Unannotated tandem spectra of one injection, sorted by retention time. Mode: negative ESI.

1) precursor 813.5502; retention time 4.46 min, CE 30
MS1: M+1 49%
INTENSE, over 20%: [407.2790 405.2635]
MODERATE, 5 to 20%: [408.2827]
FAINT, up to 5%: [406.2660]

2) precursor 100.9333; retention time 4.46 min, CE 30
INTENSE, over 20%: [100.9333]
FAINT, up to 5%: [73.0294 59.0138]

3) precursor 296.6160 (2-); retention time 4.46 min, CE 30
INTENSE, over 20%: [296.6159]
FAINT, up to 5%: [96.9599 496.2721 497.2792 253.1342]

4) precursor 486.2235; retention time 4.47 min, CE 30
INTENSE, over 20%: [486.2230]
MODERATE, 5 to 20%: [96.9598 61.9882]
FAINT, up to 5%: [54.0258 60.0207 53.9143]

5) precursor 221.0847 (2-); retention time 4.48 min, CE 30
INTENSE, over 20%: [221.0847 96.9599 345.2093]
MODERATE, 5 to 20%: [346.2124]

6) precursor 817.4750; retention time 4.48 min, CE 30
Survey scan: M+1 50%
INTENSE, over 20%: [487.2351]
MODERATE, 5 to 20%: [408.2826 488.2385 407.2787]

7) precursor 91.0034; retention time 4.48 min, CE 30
INTENSE, over 20%: [44.9981]

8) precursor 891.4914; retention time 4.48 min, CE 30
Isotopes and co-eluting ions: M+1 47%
INTENSE, over 20%: [487.2350]
MODERATE, 5 to 20%: [488.2388]
FAINT, up to 5%: [485.2179]

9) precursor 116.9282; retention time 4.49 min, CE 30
INTENSE, over 20%: [116.9282]
FAINT, up to 5%: [99.9256 73.0294]

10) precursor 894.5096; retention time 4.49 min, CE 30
INTENSE, over 20%: [487.2353 488.2389]
MODERATE, 5 to 20%: [489.2374]

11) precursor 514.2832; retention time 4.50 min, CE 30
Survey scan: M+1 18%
INTENSE, over 20%: [514.2823]
FAINT, up to 5%: [96.9598]

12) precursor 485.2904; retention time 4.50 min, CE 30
INTENSE, over 20%: [485.2915]
MODERATE, 5 to 20%: [53.9144 96.9599]
FAINT, up to 5%: [53.9221 53.9108]

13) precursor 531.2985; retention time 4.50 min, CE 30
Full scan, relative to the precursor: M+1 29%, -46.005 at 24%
INTENSE, over 20%: [531.2967]
FAINT, up to 5%: [59.0342 485.2887]

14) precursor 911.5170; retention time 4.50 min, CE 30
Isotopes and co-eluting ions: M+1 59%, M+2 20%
INTENSE, over 20%: [487.2348]
MODERATE, 5 to 20%: [488.2384]

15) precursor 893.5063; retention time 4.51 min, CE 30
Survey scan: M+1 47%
INTENSE, over 20%: [487.2351]
MODERATE, 5 to 20%: [488.2388 489.2370 469.2248]

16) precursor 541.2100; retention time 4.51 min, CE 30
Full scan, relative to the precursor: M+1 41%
INTENSE, over 20%: [116.9283]
MODERATE, 5 to 20%: [96.9599 423.2774]
FAINT, up to 5%: [78.9859]

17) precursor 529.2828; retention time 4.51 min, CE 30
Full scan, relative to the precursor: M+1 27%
INTENSE, over 20%: [529.2817]
FAINT, up to 5%: [96.9598]

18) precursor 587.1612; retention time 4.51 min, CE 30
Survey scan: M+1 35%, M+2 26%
INTENSE, over 20%: [180.8900 587.1608 507.2041]
MODERATE, 5 to 20%: [489.1936 116.9283 485.2205 471.1833 541.1536 551.1382]

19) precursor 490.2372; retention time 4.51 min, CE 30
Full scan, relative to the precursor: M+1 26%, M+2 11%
INTENSE, over 20%: [490.2384]
FAINT, up to 5%: [98.9560 423.2741 96.9597 125.8729 87.0085]

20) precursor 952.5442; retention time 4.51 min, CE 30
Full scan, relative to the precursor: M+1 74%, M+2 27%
INTENSE, over 20%: [487.2350]
MODERATE, 5 to 20%: [488.2388]

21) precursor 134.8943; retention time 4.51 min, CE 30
INTENSE, over 20%: [134.8943]
FAINT, up to 5%: [134.8670 134.9214]

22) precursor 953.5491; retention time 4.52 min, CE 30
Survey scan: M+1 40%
INTENSE, over 20%: [487.2353 488.2385]
MODERATE, 5 to 20%: [489.2367 529.2825]

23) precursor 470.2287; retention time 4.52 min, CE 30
INTENSE, over 20%: [470.2286 424.2774 423.2739]
MODERATE, 5 to 20%: [61.9882 442.2880]
FAINT, up to 5%: [96.9599]

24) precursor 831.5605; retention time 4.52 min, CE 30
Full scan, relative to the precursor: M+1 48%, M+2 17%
INTENSE, over 20%: [423.2731]
MODERATE, 5 to 20%: [407.2788 424.2770]

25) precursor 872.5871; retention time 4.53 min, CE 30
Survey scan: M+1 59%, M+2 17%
INTENSE, over 20%: [464.3001]
MODERATE, 5 to 20%: [465.3059]

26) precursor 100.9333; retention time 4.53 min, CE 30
INTENSE, over 20%: [100.9333]
FAINT, up to 5%: [73.0293]

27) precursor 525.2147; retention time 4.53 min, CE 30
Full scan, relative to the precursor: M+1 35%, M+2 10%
INTENSE, over 20%: [116.9283 152.9955 437.2657]
MODERATE, 5 to 20%: [438.2701 78.9590]
FAINT, up to 5%: [153.9993]

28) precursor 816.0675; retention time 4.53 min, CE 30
INTENSE, over 20%: [407.2785]
MODERATE, 5 to 20%: [408.2821]

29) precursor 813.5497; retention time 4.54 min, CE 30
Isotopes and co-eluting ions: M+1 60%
INTENSE, over 20%: [405.2602 404.2510 407.2786 403.2477]
MODERATE, 5 to 20%: [408.2824 406.2649]

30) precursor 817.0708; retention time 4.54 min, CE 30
INTENSE, over 20%: [408.2820 407.2787]
MODERATE, 5 to 20%: [409.2852]

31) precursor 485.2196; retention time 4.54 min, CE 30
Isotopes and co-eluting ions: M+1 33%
INTENSE, over 20%: [485.2190]
FAINT, up to 5%: [53.9144 96.9598 53.9221 441.2997 75.0088 53.9109 61.9884 116.9284 467.2449 411.2911]

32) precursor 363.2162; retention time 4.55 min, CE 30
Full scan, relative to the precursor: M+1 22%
INTENSE, over 20%: [363.2162]
FAINT, up to 5%: [317.2112]

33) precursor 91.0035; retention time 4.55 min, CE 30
INTENSE, over 20%: [44.9981]

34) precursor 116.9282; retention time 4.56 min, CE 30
INTENSE, over 20%: [116.9282]
FAINT, up to 5%: [99.9255 73.0294]

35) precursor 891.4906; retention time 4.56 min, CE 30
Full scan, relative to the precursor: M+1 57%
INTENSE, over 20%: [487.2344]
FAINT, up to 5%: [488.2383]

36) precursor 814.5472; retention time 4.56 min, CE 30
INTENSE, over 20%: [407.2776]
MODERATE, 5 to 20%: [405.2619]
FAINT, up to 5%: [406.2666]

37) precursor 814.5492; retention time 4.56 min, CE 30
INTENSE, over 20%: [407.2787]
MODERATE, 5 to 20%: [405.2619 406.2660]

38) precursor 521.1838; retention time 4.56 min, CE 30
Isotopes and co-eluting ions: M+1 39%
INTENSE, over 20%: [116.9282]

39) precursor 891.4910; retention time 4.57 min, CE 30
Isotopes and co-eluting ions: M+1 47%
INTENSE, over 20%: [487.2349 488.2383 489.2357]
MODERATE, 5 to 20%: [485.2906 485.2175 489.3206]

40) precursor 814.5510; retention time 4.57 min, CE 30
INTENSE, over 20%: [407.2780]
MODERATE, 5 to 20%: [405.2624 406.2665]
FAINT, up to 5%: [408.2820]

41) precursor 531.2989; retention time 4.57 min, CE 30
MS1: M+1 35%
INTENSE, over 20%: [531.2966]
FAINT, up to 5%: [59.0342]

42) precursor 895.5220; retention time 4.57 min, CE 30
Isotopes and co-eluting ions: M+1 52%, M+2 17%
INTENSE, over 20%: [487.2343]
MODERATE, 5 to 20%: [488.2382]

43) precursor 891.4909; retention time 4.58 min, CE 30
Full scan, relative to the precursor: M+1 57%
INTENSE, over 20%: [487.2349 488.2382 489.2360]
MODERATE, 5 to 20%: [485.2912 485.2180]
FAINT, up to 5%: [489.3206]

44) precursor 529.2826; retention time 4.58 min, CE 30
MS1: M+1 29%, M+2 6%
INTENSE, over 20%: [529.2819]
FAINT, up to 5%: [96.9600]

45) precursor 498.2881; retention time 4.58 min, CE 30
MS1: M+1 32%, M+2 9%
INTENSE, over 20%: [498.2870]
FAINT, up to 5%: [89.0242]

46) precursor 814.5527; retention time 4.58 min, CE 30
INTENSE, over 20%: [407.2774]
MODERATE, 5 to 20%: [405.2631 406.2676]

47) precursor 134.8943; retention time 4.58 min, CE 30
INTENSE, over 20%: [134.8943]
MODERATE, 5 to 20%: [134.8665]
FAINT, up to 5%: [134.9215 135.0307]

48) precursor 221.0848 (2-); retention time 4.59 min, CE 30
INTENSE, over 20%: [221.0847 96.9599 345.2094]
MODERATE, 5 to 20%: [346.2133]

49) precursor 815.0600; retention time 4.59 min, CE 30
INTENSE, over 20%: [407.2784]

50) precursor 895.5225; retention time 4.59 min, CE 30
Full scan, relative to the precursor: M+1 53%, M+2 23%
INTENSE, over 20%: [488.2368 487.2338 489.2349 489.3184]
MODERATE, 5 to 20%: [488.3105 487.3074 367.1175 407.2789]
FAINT, up to 5%: [570.3424 137.0241]

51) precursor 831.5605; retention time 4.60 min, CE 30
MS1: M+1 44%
INTENSE, over 20%: [423.2734 407.2788]
MODERATE, 5 to 20%: [424.2772]
FAINT, up to 5%: [408.2829 425.2897 441.2850 422.2617]

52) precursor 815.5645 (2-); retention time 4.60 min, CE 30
INTENSE, over 20%: [407.2785]

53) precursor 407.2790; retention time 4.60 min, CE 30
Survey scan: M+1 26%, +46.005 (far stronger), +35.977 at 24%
INTENSE, over 20%: [407.2781]
FAINT, up to 5%: [405.2631]

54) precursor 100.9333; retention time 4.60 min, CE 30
INTENSE, over 20%: [100.9333]
FAINT, up to 5%: [73.0293]

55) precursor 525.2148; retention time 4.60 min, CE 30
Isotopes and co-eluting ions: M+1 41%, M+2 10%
INTENSE, over 20%: [116.9283 152.9955]
MODERATE, 5 to 20%: [437.2652 438.2688 78.9588]

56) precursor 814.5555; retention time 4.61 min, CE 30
INTENSE, over 20%: [407.2777]
MODERATE, 5 to 20%: [405.2638]
FAINT, up to 5%: [425.2896]

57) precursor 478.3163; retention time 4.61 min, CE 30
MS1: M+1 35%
INTENSE, over 20%: [478.3158]
MODERATE, 5 to 20%: [88.0402]

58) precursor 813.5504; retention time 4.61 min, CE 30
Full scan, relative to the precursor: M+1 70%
INTENSE, over 20%: [405.2629 407.2788]
MODERATE, 5 to 20%: [404.2516 403.2478 406.2666]

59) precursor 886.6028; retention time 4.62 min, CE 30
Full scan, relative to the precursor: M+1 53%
INTENSE, over 20%: [478.3164]
MODERATE, 5 to 20%: [479.3206]

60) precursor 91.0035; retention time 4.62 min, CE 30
INTENSE, over 20%: [44.9981]

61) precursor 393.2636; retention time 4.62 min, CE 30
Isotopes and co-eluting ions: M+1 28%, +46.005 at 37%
INTENSE, over 20%: [393.2629]
FAINT, up to 5%: [393.3979 393.1282 393.3679]

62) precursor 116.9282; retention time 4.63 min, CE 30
INTENSE, over 20%: [116.9282]
FAINT, up to 5%: [99.9256 73.0295]

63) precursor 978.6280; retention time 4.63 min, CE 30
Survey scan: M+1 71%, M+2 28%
INTENSE, over 20%: [570.3417]
MODERATE, 5 to 20%: [571.3462]

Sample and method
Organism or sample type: Mus musculus
Acquired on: Thermo Orbitrap Exploris 120
Sample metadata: dose: 12 mg/kg; treatment: sodium fluoride (gavage); strain: C57BL/6J; material: ileal contents; extract: 80% methanol-water; time: 8 weeks
Dataset: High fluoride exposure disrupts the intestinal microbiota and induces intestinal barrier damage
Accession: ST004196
